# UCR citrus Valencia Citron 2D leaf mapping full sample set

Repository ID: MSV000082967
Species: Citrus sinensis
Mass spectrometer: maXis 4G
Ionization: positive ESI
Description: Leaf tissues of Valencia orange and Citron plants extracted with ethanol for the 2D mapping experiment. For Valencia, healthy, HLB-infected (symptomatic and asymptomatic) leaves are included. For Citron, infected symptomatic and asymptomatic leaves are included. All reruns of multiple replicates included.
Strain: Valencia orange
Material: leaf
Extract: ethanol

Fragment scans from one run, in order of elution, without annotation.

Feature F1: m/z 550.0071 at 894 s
very strong (over 70%)	526.9928
strong (30 to 70%)	133.9679,115.9607
medium (10 to 30%)	527.9863,527.4925,526.0033,515.4939,471.4830,339.9435,205.9289,131.9770
weak (up to 10%)	498.4981,183.9563,151.9788

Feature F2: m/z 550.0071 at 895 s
very strong (over 70%)	526.9946
strong (30 to 70%)	527.4973,133.9700
medium (10 to 30%)	538.4987,527.9886,246.9167,115.9608,95.0079
weak (up to 10%)	545.9470,529.0017,528.4973,525.9864,470.9853,113.9649

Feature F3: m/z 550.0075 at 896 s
very strong (over 70%)	526.9887
strong (30 to 70%)	527.4937,133.9677,115.9602
medium (10 to 30%)	527.9893
weak (up to 10%)	538.4763,528.4769,515.4810,510.0071,470.9850,321.9326,131.9742,113.9609,74.9329

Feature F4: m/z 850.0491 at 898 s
very strong (over 70%)	807.9953
medium (10 to 30%)	850.0364,808.9969,675.9700,543.9540,451.9183,373.0007,360.9210,337.9539,319.9274,299.9348,245.9332,218.9472,154.9958

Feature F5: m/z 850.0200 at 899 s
very strong (over 70%)	808.0024
medium (10 to 30%)	808.0723,807.9321
weak (up to 10%)	809.0072,759.1803,635.9713,550.1464,543.9692,471.9670,460.0028,246.9221,232.9211,212.9221,159.9712

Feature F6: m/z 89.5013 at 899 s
very strong (over 70%)	87.0043
medium (10 to 30%)	77.9986
weak (up to 10%)	87.0488,74.9374

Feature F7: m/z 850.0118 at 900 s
very strong (over 70%)	808.0006
medium (10 to 30%)	808.9922,694.0053,675.9709,451.9559,319.9532,319.9310,226.8781
weak (up to 10%)	583.9681,454.9387,309.9804,305.9390,254.9698,236.9693
